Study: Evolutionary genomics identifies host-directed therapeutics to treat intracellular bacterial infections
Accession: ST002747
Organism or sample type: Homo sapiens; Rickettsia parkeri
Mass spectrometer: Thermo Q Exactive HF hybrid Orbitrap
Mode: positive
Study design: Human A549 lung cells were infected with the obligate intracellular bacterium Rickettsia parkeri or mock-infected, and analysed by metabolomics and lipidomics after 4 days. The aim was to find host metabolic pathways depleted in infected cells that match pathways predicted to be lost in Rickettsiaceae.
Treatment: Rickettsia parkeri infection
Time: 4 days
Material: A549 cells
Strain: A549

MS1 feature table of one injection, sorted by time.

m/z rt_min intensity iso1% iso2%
739.3749 4.59 1.7e6 - -
747.5154 4.59 1.7e6 - -
365.2732 4.59 1.7e6 - -
764.5430 4.60 1.0e7 41 -
662.5113 4.60 5.0e6 36 -
730.9178 4.60 2.5e6 - -
1541.0607 4.60 2.2e6 - -
857.5876 4.60 1.5e6 - -
731.2226 4.60 1.3e6 - -
301.7973 4.60 7.4e6 - -
1341.8995 4.60 5.6e6 - -
698.5571 4.60 1.7e6 - -
712.4911 4.61 6.7e6 44 -
1340.8978 4.61 3.6e6 185 -
520.5084 4.61 1.4e6 - -
301.7884 4.62 7.9e6 - -
1422.0539 4.62 5.9e6 91 56
1410.0424 4.62 1.4e6 - -
788.5549 4.63 1.3e6 - -
890.5747 4.63 5.1e6 51 -
1445.0445 4.63 1.8e6 - -
736.5841 4.64 7.5e6 41 -
736.0872 4.64 2.1e6 - -
867.5912 4.64 2.0e6 - -
715.5759 4.65 4.7e6 41 -
1479.0590 4.65 3.6e6 - -
725.0530 4.65 2.1e6 - -
547.4720 4.65 1.9e6 - -
847.6066 4.65 1.1e6 - -
1418.0198 4.65 5.0e6 82 -
730.8958 4.65 4.2e6 58 -
730.1631 4.65 3.1e6 69 -
842.5901 4.65 2.6e6 68 -
856.5840 4.65 2.1e6 - -
636.4963 4.65 2.1e6 - -
774.5284 4.65 1.6e6 - -
1567.0701 4.65 1.3e6 - -
1529.0745 4.65 1.2e6 - -
731.6603 4.66 4.2e6 - -
731.6024 4.66 3.3e6 - -
